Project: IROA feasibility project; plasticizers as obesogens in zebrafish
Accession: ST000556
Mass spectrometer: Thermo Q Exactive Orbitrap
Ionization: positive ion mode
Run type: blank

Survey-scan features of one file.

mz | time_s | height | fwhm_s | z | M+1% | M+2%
227.127 | 534 | 2.3e4 | 3 | - | - | -
190.003 | 534 | 2.0e4 | 4 | - | - | -
245.137 | 534 | 1.1e5 | 2 | 1 | 15 | -
99.505 | 534 | 2.3e4 | 12 | - | - | -
280.174 | 534 | 1.6e4 | 2 | - | - | -
91.524 | 535 | 9.7e4 | 14 | - | - | -
83.536 | 535 | 6.5e4 | 1 | - | - | -
223.130 | 535 | 3.1e4 | 3 | - | - | -
182.190 | 535 | 1.9e4 | 3 | - | - | -
179.063 | 535 | 8.4e4 | 4 | - | - | -
83.038 | 535 | 4.3e4 | 1 | - | - | -
107.033 | 536 | 1.6e4 | 3 | - | - | -
83.517 | 536 | 6.2e4 | 5 | - | - | -
90.020 | 536 | 1.9e4 | 4 | - | - | -
271.115 | 536 | 6.5e4 | 3 | - | - | -
234.133 | 536 | 5.0e4 | 3 | - | - | -
345.226 | 536 | 3.5e4 | 2 | - | - | -
201.096 | 536 | 2.9e4 | 2 | - | - | -
262.165 | 536 | 2.0e4 | 3 | - | - | -
153.033 | 536 | 1.8e4 | 5 | - | - | -
102.007 | 536 | 7.7e4 | 3 | - | - | -
363.236 | 536 | 4.8e4 | 3 | 1 | 21 | -
73.532 | 537 | 5.6e4 | 5 | - | - | -
221.609 | 537 | 1.7e4 | 2 | - | - | -
99.526 | 537 | 1.6e4 | 4 | - | - | -
90.504 | 537 | 8.2e4 | 12 | - | - | -
90.550 | 537 | 5.6e4 | 2 | - | - | -
177.164 | 537 | 5.3e4 | 2 | - | - | -
195.174 | 537 | 4.8e4 | 2 | - | - | -
213.185 | 537 | 4.5e4 | 2 | - | - | -
126.005 | 537 | 1.6e4 | 5 | - | - | -
326.253 | 537 | 4.1e4 | 4 | 1 | 13 | -
365.119 | 538 | 1.0e5 | 2 | 1 | 18 | -
331.208 | 538 | 1.4e5 | 4 | 1 | 15 | -
73.532 | 538 | 6.0e4 | 2 | - | - | -
124.544 | 538 | 2.2e4 | 9 | - | - | -
174.091 | 538 | 2.1e4 | 4 | - | - | -
87.004 | 538 | 1.6e4 | 2 | - | - | -
285.130 | 539 | 3.1e4 | 3 | - | - | -
99.557 | 539 | 2.7e4 | 7 | - | - | -
221.114 | 539 | 1.6e4 | 2 | - | - | -
82.519 | 539 | 2.7e4 | 3 | - | - | -
177.113 | 539 | 2.2e4 | 4 | - | - | -
83.517 | 540 | 6.9e4 | 2 | - | - | -
123.055 | 540 | 1.7e4 | 5 | - | - | -
129.127 | 540 | 1.1e5 | 7 | 1 | 11 | -
207.099 | 540 | 2.2e4 | 6 | - | - | -
134.072 | 540 | 1.8e4 | 6 | - | - | -
111.117 | 540 | 3.4e4 | 8 | - | - | -
118.984 | 540 | 1.9e4 | 4 | - | - | -
115.016 | 540 | 1.7e4 | 5 | - | - | -
73.532 | 540 | 5.8e4 | 1 | - | - | -
102.028 | 541 | 6.0e4 | 5 | - | - | -
201.096 | 541 | 3.6e4 | 4 | - | - | -
223.130 | 541 | 2.0e4 | 4 | - | - | -
102.063 | 541 | 5.7e4 | 2 | - | - | -
91.504 | 541 | 2.8e4 | 16 | - | - | -
97.991 | 541 | 1.4e5 | 282 | - | - | -
363.237 | 541 | 6.9e4 | 4 | 1 | 17 | -
235.093 | 541 | 1.9e4 | 6 | - | - | -
210.101 | 541 | 1.7e4 | 1 | - | - | -
221.609 | 542 | 9.8e4 | 4 | 2 | 26 | -
73.532 | 542 | 5.5e4 | 2 | - | - | -
327.216 | 542 | 2.9e4 | 4 | - | - | -
291.194 | 542 | 2.8e4 | 2 | - | - | -
385.218 | 542 | 2.6e4 | 5 | - | - | -
90.008 | 542 | 1.7e4 | 9 | - | - | -
99.557 | 542 | 2.4e4 | 14 | - | - | -
82.519 | 542 | 2.1e4 | 5 | - | - | -
252.217 | 542 | 3.5e4 | 2 | - | - | -
248.169 | 542 | 1.7e4 | 7 | - | - | -
91.524 | 542 | 1.0e5 | 4 | - | - | -
145.122 | 542 | 2.3e4 | 6 | - | - | -
224.184 | 543 | 1.1e5 | 2 | 1 | 10 | -
151.096 | 543 | 1.6e4 | 3 | - | - | -
83.037 | 543 | 5.9e4 | 13 | - | - | -
154.967 | 543 | 1.7e4 | 11 | - | - | -
329.156 | 543 | 2.1e4 | 2 | - | - | -
186.019 | 543 | 7.2e4 | 319 | - | - | -
70.514 | 543 | 3.9e4 | 17 | - | - | -
273.954 | 543 | 1.8e4 | 6 | - | - | -
279.156 | 544 | 2.8e4 | 48 | - | - | -
103.507 | 544 | 1.8e4 | 3 | - | - | -
345.225 | 544 | 1.0e5 | 4 | 1 | 25 | -
102.006 | 544 | 8.7e4 | 14 | - | - | -
82.019 | 544 | 3.8e4 | 8 | - | - | -
309.205 | 544 | 2.9e4 | 2 | - | - | -
154.058 | 544 | 1.8e4 | 8 | - | - | -
380.264 | 544 | 4.6e4 | 3 | 1 | 18 | -
90.550 | 544 | 6.1e4 | 1 | - | - | -
102.063 | 544 | 5.8e4 | 2 | - | - | -
91.528 | 544 | 3.3e4 | 17 | - | - | -
232.169 | 544 | 1.8e4 | 2 | - | - | -
177.127 | 545 | 5.6e4 | 3 | - | - | -
102.060 | 545 | 9.0e4 | 25 | - | - | -
83.517 | 545 | 6.8e4 | 4 | - | - | -
70.514 | 545 | 3.3e4 | 2 | - | - | -
85.076 | 546 | 1.9e4 | 2 | - | - | -
73.532 | 546 | 5.7e4 | 1 | - | - | -
81.014 | 546 | 2.9e4 | 4 | - | - | -
127.989 | 546 | 2.1e4 | 6 | - | - | -
82.518 | 547 | 1.8e4 | 2 | - | - | -
90.505 | 547 | 7.5e4 | 8 | - | - | -
111.522 | 547 | 7.2e4 | 319 | - | - | -
73.532 | 547 | 7.1e4 | 5 | - | - | -
363.236 | 547 | 5.1e4 | 2 | 1 | 17 | -
201.096 | 547 | 2.3e4 | 2 | - | - | -
90.550 | 547 | 7.1e4 | 2 | - | - | -
255.943 | 547 | 4.8e4 | 224 | - | - | -
70.514 | 547 | 3.8e4 | 2 | - | - | -
77.999 | 548 | 3.9e4 | 6 | - | - | -
126.005 | 548 | 1.9e4 | 3 | - | - | -
201.112 | 548 | 1.7e4 | 3 | - | - | -
132.531 | 548 | 1.6e4 | 6 | - | - | -
91.524 | 548 | 9.3e4 | 4 | - | - | -
82.519 | 549 | 2.3e4 | 12 | - | - | -
200.990 | 549 | 2.0e4 | 2 | - | - | -
237.147 | 549 | 1.7e4 | 3 | - | - | -
88.525 | 550 | 1.8e4 | 4 | - | - | -
329.156 | 550 | 1.8e4 | 2 | - | - | -
441.244 | 550 | 3.7e4 | 5 | 1 | 26 | -
101.509 | 550 | 1.7e4 | 7 | - | - | -
99.055 | 550 | 1.0e5 | 25 | - | - | -
83.517 | 550 | 6.8e4 | 4 | - | - | -
70.514 | 550 | 3.8e4 | 2 | - | - | -
105.021 | 550 | 1.9e4 | 6 | - | - | -
91.524 | 551 | 9.6e4 | 2 | - | - | -
91.504 | 551 | 2.9e4 | 12 | - | - | -
183.138 | 551 | 2.6e4 | 4 | - | - | -
70.514 | 551 | 4.1e4 | 7 | - | - | -
223.130 | 551 | 3.4e4 | 7 | - | - | -
158.040 | 552 | 2.4e4 | 39 | - | - | -
167.107 | 552 | 2.0e4 | 7 | - | - | -
269.135 | 552 | 6.8e4 | 13 | - | - | -
90.550 | 552 | 4.8e4 | 3 | - | - | -
103.061 | 552 | 2.3e4 | 62 | - | - | -
99.504 | 552 | 2.3e4 | 5 | - | - | -
199.130 | 553 | 6.9e4 | 3 | - | - | -
73.532 | 553 | 6.1e4 | 2 | - | - | -
177.148 | 553 | 5.8e4 | 3 | - | - | -
82.019 | 553 | 3.7e4 | 7 | - | - | -
219.137 | 554 | 7.4e4 | 2 | 1 | 19 | -
139.111 | 554 | 2.8e4 | 6 | - | - | -
227.127 | 554 | 2.0e4 | 2 | - | - | -
277.141 | 554 | 7.2e4 | 3 | 1 | 16 | -
153.091 | 554 | 3.7e4 | 4 | - | - | -
209.117 | 554 | 3.4e4 | 3 | - | - | -
281.172 | 554 | 3.1e4 | 11 | - | - | -
157.122 | 554 | 2.8e4 | 5 | - | - | -
181.122 | 554 | 2.0e4 | 3 | - | - | -
99.526 | 554 | 1.8e4 | 2 | - | - | -
97.101 | 554 | 2.0e4 | 2 | - | - | -
144.054 | 554 | 1.7e4 | 2 | - | - | -
143.106 | 554 | 5.4e4 | 10 | - | - | -
268.085 | 554 | 4.4e4 | 2 | - | - | -
134.546 | 554 | 4.1e4 | 2 | - | - | -
268.210 | 554 | 4.1e4 | 2 | - | - | -
175.573 | 554 | 3.9e4 | 2 | - | - | -
221.114 | 554 | 2.5e4 | 3 | - | - | -
251.185 | 555 | 4.7e4 | 2 | - | - | -
211.094 | 555 | 3.6e4 | 3 | - | - | -
73.532 | 555 | 5.5e4 | 1 | - | - | -
273.167 | 555 | 3.1e4 | 2 | - | - | -
206.139 | 555 | 1.6e4 | 2 | - | - | -
102.062 | 555 | 7.0e4 | 2 | - | - | -
135.044 | 555 | 1.9e4 | 11 | - | - | -
134.991 | 555 | 1.7e4 | 3 | - | - | -
90.550 | 555 | 6.8e4 | 5 | - | - | -
111.537 | 556 | 1.0e5 | 250 | - | - | -
83.517 | 556 | 7.9e4 | 4 | - | - | -
73.532 | 556 | 5.6e4 | 2 | - | - | -
83.037 | 556 | 3.8e4 | 2 | - | - | -
344.241 | 556 | 2.0e4 | 2 | - | - | -
169.009 | 556 | 1.6e4 | 2 | - | - | -
81.014 | 556 | 2.3e4 | 2 | - | - | -
147.062 | 557 | 2.0e4 | 3 | - | - | -
109.101 | 558 | 3.7e4 | 6 | - | - | -
441.244 | 558 | 3.1e4 | 2 | - | - | -
77.998 | 558 | 4.1e4 | 27 | - | - | -
195.099 | 558 | 2.5e4 | 5 | - | - | -
173.117 | 558 | 2.4e4 | 3 | - | - | -
141.127 | 558 | 1.8e4 | 10 | - | - | -
102.028 | 558 | 5.3e4 | 3 | - | - | -
91.524 | 558 | 1.1e5 | 28 | - | - | -
126.005 | 558 | 2.3e4 | 5 | - | - | -
296.969 | 558 | 1.9e4 | 20 | - | - | -
73.531 | 559 | 5.5e4 | 1 | - | - | -
112.520 | 559 | 3.0e4 | 73 | - | - | -
81.014 | 559 | 2.4e4 | 2 | - | - | -
102.008 | 560 | 7.0e4 | 2 | - | - | -
91.528 | 560 | 2.7e4 | 24 | - | - | -
83.517 | 561 | 6.8e4 | 4 | - | - | -
70.514 | 561 | 3.7e4 | 5 | - | - | -
205.059 | 561 | 3.3e4 | 3 | - | - | -
83.038 | 561 | 3.8e4 | 1 | - | - | -
102.062 | 561 | 1.1e5 | 4 | - | - | -
99.559 | 561 | 1.9e4 | 3 | - | - | -
155.047 | 561 | 1.8e4 | 2 | - | - | -
105.531 | 562 | 1.7e4 | 2 | - | - | -
275.079 | 562 | 1.6e4 | 2 | - | - | -
